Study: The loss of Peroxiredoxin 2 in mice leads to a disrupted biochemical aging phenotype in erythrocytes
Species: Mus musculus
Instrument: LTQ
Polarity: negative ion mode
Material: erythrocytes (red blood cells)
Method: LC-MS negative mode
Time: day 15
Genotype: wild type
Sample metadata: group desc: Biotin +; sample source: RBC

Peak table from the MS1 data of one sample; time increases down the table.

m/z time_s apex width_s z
315.4 209 1.8e3 5 -
314.4 209 1.5e3 7 -
515.2 209 1.3e3 1 -
312.4 210 2.5e3 8 -
518.2 210 1.5e3 1 1
415.1 210 1.4e3 5 -
402.4 210 1.3e3 6 -
387.8 210 1.3e3 3 -
328.7 210 3.2e3 39 -
329.6 210 1.8e3 3 -
350.0 210 1.8e3 1 -
358.9 210 1.4e3 4 -
294.2 210 1.3e3 2 -
333.8 211 2.3e3 4 -
326.9 211 2.1e3 14 -
370.4 211 1.5e3 4 -
378.7 211 1.5e3 6 -
352.9 212 1.4e3 4 -
238.2 212 1.3e3 9 -
441.2 212 6.4e3 2 1
156.5 212 3.6e3 3 -
365.0 212 1.4e3 3 -
497.0 212 1.3e3 5 -
462.3 212 1.3e3 5 -
228.3 213 5.0e3 9 -
250.2 213 2.8e3 4 -
418.1 213 2.1e3 14 -
268.2 213 1.5e3 10 -
202.3 213 4.9e3 4 -
440.5 213 3.2e3 7 -
267.1 213 3.0e3 15 -
329.7 213 1.7e3 1 -
371.9 213 1.5e3 5 -
321.3 213 1.3e3 3 -
261.1 214 2.0e3 10 -
529.5 214 1.3e3 4 -
315.0 214 2.0e3 3 -
434.1 214 1.6e3 6 -
477.9 214 1.3e3 1 -
221.2 215 5.0e3 2 -
450.6 215 1.8e3 4 -
417.0 215 1.6e3 10 -
433.1 215 1.6e3 3 -
365.3 215 1.5e3 5 -
363.2 215 1.4e3 7 -
489.5 215 1.3e3 5 -
334.0 215 2.0e3 2 -
469.1 216 7.4e3 2 1
328.8 216 3.2e3 9 -
911.6 216 1.5e3 2 -
625.4 216 1.3e3 4 -
302.6 216 1.6e3 4 -
488.4 216 1.5e3 6 -
491.2 216 1.3e3 4 -
303.7 217 5.9e3 2 -
242.2 217 3.6e3 9 -
414.8 217 1.5e3 1 -
494.4 217 1.4e3 4 -
513.0 217 4.0e3 3 1
456.6 217 1.7e3 5 -
413.5 217 1.5e3 2 -
519.6 217 1.4e3 5 -
327.2 218 1.8e3 5 -
525.8 218 1.3e3 3 -
224.1 218 3.5e3 3 -
156.4 218 2.2e3 4 -
272.3 218 2.1e3 5 -
373.7 218 1.7e3 2 -
246.1 218 1.5e3 4 -
480.5 218 1.4e3 5 -
140.3 218 3.1e3 5 -
344.3 218 2.0e3 7 -
471.7 218 1.8e3 1 -
144.3 219 1.2e4 13 -
524.1 219 3.2e3 4 1
633.0 219 1.5e3 2 1
437.5 219 1.3e3 5 -
325.3 219 6.5e3 2 -
280.4 219 3.6e3 16 -
356.4 219 2.3e3 3 -
343.1 219 1.3e3 18 -
262.0 219 1.3e3 1 -
418.5 220 3.3e3 15 -
286.7 220 2.4e3 13 -
194.1 220 1.8e3 9 -
295.3 221 2.7e3 5 -
518.7 221 1.8e3 4 -
412.5 221 1.4e3 6 -
394.5 221 1.4e3 3 -
426.1 221 1.3e3 2 -
375.0 221 1.4e3 4 -
460.5 221 1.4e3 8 -
416.6 221 1.4e3 5 -
258.4 221 1.4e3 3 -
481.3 221 1.3e3 3 -
266.3 222 2.2e3 5 -
436.8 222 1.7e3 5 -
340.5 222 1.4e3 4 -
482.3 222 1.3e3 6 -
330.6 222 2.9e3 24 -
266.7 222 2.8e3 6 -
156.3 222 1.7e3 4 -
342.4 222 1.5e3 5 -
387.3 222 1.4e3 5 -
440.5 223 3.4e3 14 -
524.5 223 1.7e3 5 -
403.1 223 1.3e3 6 -
267.4 223 2.2e3 6 -
273.0 223 2.1e3 5 -
265.1 223 1.5e3 8 -
471.6 223 1.3e3 2 -
327.0 223 2.9e3 19 -
439.9 223 1.7e3 10 -
128.2 224 2.1e3 13 -
441.7 224 2.0e3 2 -
259.1 224 1.9e3 6 -
372.1 224 2.9e3 2 -
313.0 224 2.6e3 4 -
581.5 224 1.6e3 2 -
338.9 224 1.4e3 4 -
396.9 224 1.3e3 4 -
287.4 224 1.3e3 13 -
446.8 225 3.1e3 3 -
440.9 225 2.1e3 5 -
496.8 225 1.4e3 5 -
493.3 225 1.4e3 5 -
356.7 225 3.7e3 18 -
372.7 225 3.6e3 37 1
328.6 225 3.5e3 7 -
344.9 225 1.7e3 10 -
536.3 225 1.6e3 6 -
540.0 225 1.4e3 5 -
426.5 225 1.4e3 2 -
382.7 225 1.3e3 3 -
329.6 226 2.7e3 4 -
478.5 226 1.7e3 2 -
342.2 226 1.7e3 3 -
398.7 226 1.5e3 4 -
515.8 226 1.3e3 10 -
378.7 226 1.3e3 7 -
418.6 226 2.3e3 1 -
326.6 226 2.1e3 4 -
310.5 226 1.9e3 3 -
391.0 226 1.5e3 5 -
452.5 226 1.3e3 5 -
458.9 227 1.6e3 4 -
390.3 227 1.6e3 4 -
462.6 227 1.5e3 4 -
301.1 227 5.9e3 3 1
144.3 227 5.5e3 9 -
362.7 227 2.2e3 5 -
500.3 227 2.0e3 11 -
461.3 227 1.8e3 3 -
462.2 227 1.7e3 4 -
432.8 227 1.6e3 13 -
268.3 227 1.5e3 7 -
453.9 227 1.3e3 3 -
300.4 228 3.2e3 4 -
225.1 228 2.7e3 15 -
401.2 228 2.1e3 5 -
247.0 228 1.6e3 15 -
304.4 228 1.4e3 3 -
602.3 228 1.3e3 5 -
204.2 228 3.3e3 3 -
291.2 228 1.6e3 2 -
262.3 228 1.5e3 8 -
343.9 228 3.0e3 4 -
226.2 228 1.7e3 13 -
549.3 228 1.5e3 3 -
561.8 228 1.3e3 2 -
353.5 228 1.3e3 5 -
250.3 229 2.1e3 4 -
338.4 229 1.5e3 5 -
449.8 229 1.4e3 1 -
437.1 229 1.4e3 2 -
349.9 229 1.5e3 4 -
404.0 229 1.5e3 2 -
211.2 230 4.6e3 9 -
599.2 230 1.6e3 4 -
258.9 230 1.7e3 5 -
448.7 230 1.5e3 5 -
363.6 230 1.5e3 2 -
518.2 230 1.4e3 5 -
551.8 230 1.3e3 5 -
392.6 231 1.5e3 10 -
576.4 231 1.3e3 2 1
260.5 231 1.3e3 5 -
118.2 231 3.4e3 7 -
584.0 231 1.6e3 2 -
441.4 231 1.5e3 9 -
309.2 232 2.0e3 12 -
341.2 232 1.8e3 2 -
413.6 232 1.4e3 4 -
628.7 232 1.3e3 5 -
473.0 232 1.3e3 3 -
328.6 233 3.5e3 6 -
313.2 233 3.4e3 4 -
308.7 233 2.2e3 5 -
252.0 233 2.1e3 3 -
395.9 233 2.0e3 5 -
524.4 233 1.6e3 4 -
246.0 233 1.5e3 5 -
274.2 233 1.3e3 5 -
586.1 233 1.3e3 4 -
261.2 233 1.9e3 11 -
266.2 233 1.6e3 5 -
272.7 233 2.0e3 5 -
258.5 233 1.6e3 3 -
273.2 233 1.5e3 5 -
460.5 234 2.5e3 4 -
328.2 234 2.5e3 4 -
456.4 234 2.1e3 5 -
393.0 234 1.8e3 3 -
502.3 234 1.6e3 12 1
476.3 234 1.6e3 5 -
379.0 234 1.5e3 6 -
540.0 234 1.5e3 5 -
447.3 234 1.4e3 3 -
218.4 235 1.8e3 4 -
386.0 235 1.4e3 7 -
431.5 235 1.3e3 5 -
449.9 235 1.3e3 4 -
267.2 235 3.1e3 10 -
434.6 235 2.2e3 5 -
310.3 235 1.8e3 9 -
370.5 235 1.8e3 5 -
426.8 235 1.6e3 2 -
562.3 235 1.5e3 5 -
286.9 236 2.3e3 6 -
384.4 236 1.8e3 11 -
268.1 236 1.6e3 10 -
343.1 236 1.5e3 7 -
424.6 236 1.5e3 6 -
462.5 236 1.5e3 8 -
274.5 236 1.5e3 4 -
474.4 236 1.5e3 5 -
351.7 236 1.4e3 3 -
416.8 236 2.4e3 10 -
364.2 236 2.3e3 11 -
386.6 236 1.6e3 3 -
491.0 236 1.4e3 4 -
534.3 236 1.3e3 2 -
202.2 237 4.4e3 3 -
345.1 237 3.6e3 4 1
235.1 237 1.7e3 2 -
315.6 237 1.4e3 5 -
480.3 237 1.4e3 9 -
680.1 237 1.3e3 5 -
398.7 237 1.6e3 5 -
495.4 237 1.4e3 2 -
576.5 237 1.3e3 5 -
298.2 238 6.0e3 2 -
350.4 238 2.7e3 8 1
339.4 238 1.8e3 5 -
303.3 238 2.9e3 6 -
341.2 238 2.4e3 4 -
299.3 238 2.3e3 7 -
272.4 238 2.2e3 3 -
419.5 238 1.6e3 3 -
396.4 238 1.3e3 14 -
326.3 238 2.1e3 9 -
439.6 238 1.6e3 6 -
300.4 238 1.5e3 4 -
451.6 238 1.4e3 6 -
417.9 239 3.2e3 4 -
266.5 239 1.9e3 5 -
477.6 239 1.9e3 6 -
493.8 239 1.8e3 5 -
260.1 239 1.8e3 7 -
374.7 239 1.3e3 4 -
371.0 239 1.3e3 3 -
415.5 239 1.3e3 7 -
568.5 239 1.7e3 5 -
258.5 239 1.7e3 3 -
540.1 239 1.4e3 3 -
440.5 240 4.0e3 8 -
418.3 240 3.7e3 4 -
502.3 240 1.5e3 4 -
335.5 240 1.4e3 4 -
437.6 240 1.3e3 4 -
177.1 240 5.7e3 4 -
259.2 240 3.9e3 2 -
298.6 240 2.3e3 5 -
518.5 240 2.1e3 2 -
418.8 240 2.0e3 4 -
308.3 240 1.8e3 5 -
445.2 240 1.6e3 3 -
343.3 240 1.3e3 8 -
344.7 241 3.0e3 2 -
252.1 241 2.8e3 2 -
250.1 241 2.1e3 6 -
446.4 241 1.3e3 5 -
485.6 241 1.3e3 2 -
387.0 241 1.3e3 3 -
516.6 241 1.3e3 6 -
266.3 241 2.4e3 6 -
412.8 241 2.3e3 3 -
296.4 241 2.2e3 6 -
545.8 241 1.9e3 3 -
373.7 241 1.9e3 6 -
366.8 241 1.9e3 5 -
429.5 241 1.3e3 7 -
359.8 241 1.3e3 2 -
313.5 242 9.6e3 3 -
220.3 242 5.6e3 2 -
312.5 242 5.3e3 4 -
506.8 242 3.0e3 3 -
478.0 242 2.7e3 6 -
413.4 242 2.7e3 4 -
688.3 242 2.3e3 3 -
324.3 242 2.2e3 2 -
464.2 242 2.0e3 4 -
530.3 242 1.9e3 3 -
395.9 242 1.8e3 6 -
708.8 242 1.7e3 3 -
322.9 242 1.5e3 6 -
717.9 242 1.5e3 2 -
828.4 242 1.3e3 3 -
582.6 242 1.3e3 3 -
587.8 242 1.0e4 2 -
215.2 242 6.9e3 2 -
218.2 242 4.8e3 3 -
293.1 242 3.3e3 2 -
265.3 242 3.3e3 3 -
222.1 242 3.0e3 6 -
655.5 242 3.0e3 3 -
234.1 242 2.9e3 2 -
331.9 242 2.5e3 4 -
362.3 242 2.4e3 5 -
364.5 242 2.2e3 2 -
414.5 242 2.2e3 4 -
392.5 242 2.0e3 5 -
762.4 242 1.9e3 4 -
355.1 242 1.9e3 5 -
526.8 242 1.8e3 2 -
339.5 242 1.7e3 5 -
613.3 242 1.7e3 2 -
310.2 242 1.7e3 5 -
586.6 242 1.6e3 4 -
704.2 242 1.6e3 2 -
731.2 242 1.5e3 2 -
338.1 242 1.4e3 2 -
790.9 242 1.3e3 6 -
506.0 242 1.3e3 5 -
316.0 242 1.2e4 2 -
250.8 242 8.7e3 30 -
228.3 242 6.2e3 3 -
270.4 242 4.3e3 3 -
350.8 242 3.8e3 4 -
217.1 242 3.5e3 2 -
326.3 242 3.3e3 4 -
216.2 242 3.3e3 2 -
519.8 242 2.5e3 3 -
589.7 242 2.3e3 2 -
433.6 242 2.2e3 3 -
398.1 242 2.1e3 3 -
477.1 242 1.9e3 3 -
482.1 242 1.8e3 3 -
465.6 242 1.8e3 4 -
294.1 242 1.7e3 3 -
341.4 242 1.7e3 4 -
625.5 242 1.6e3 3 -
607.2 242 1.6e3 3 -
336.5 242 1.5e3 7 -
353.0 242 1.5e3 5 -
385.3 242 1.5e3 3 -
384.1 242 1.4e3 3 -
497.0 242 1.4e3 4 -
632.3 242 1.4e3 3 -
438.9 242 1.3e3 3 -
644.2 242 1.3e3 5 -
219.2 243 8.0e3 5 -
348.6 243 2.9e3 2 -
417.4 243 2.7e3 1 -
672.8 243 2.6e3 3 -
237.1 243 2.3e3 6 -
325.1 243 2.2e3 6 -
382.5 243 2.0e3 3 -
638.6 243 1.9e3 4 -
544.4 243 1.6e3 6 -
441.0 243 1.6e3 4 -
636.6 243 1.6e3 2 -
744.6 243 1.5e3 3 -
383.4 243 1.4e3 3 -
696.6 243 1.3e3 1 -
517.2 243 1.3e3 3 -
272.9 243 2.7e3 4 -
238.2 243 1.7e3 3 -
498.2 243 1.7e3 4 -
288.0 243 1.7e3 3 -
399.3 243 1.6e3 10 -
669.9 243 1.6e3 2 -
426.6 243 1.3e3 5 -
128.5 244 2.5e3 2 -
606.3 244 2.2e3 5 -
429.0 244 1.6e3 6 -
242.6 244 4.3e3 5 -
350.6 244 2.3e3 4 -
396.7 244 1.8e3 5 -
419.1 244 1.7e3 2 -
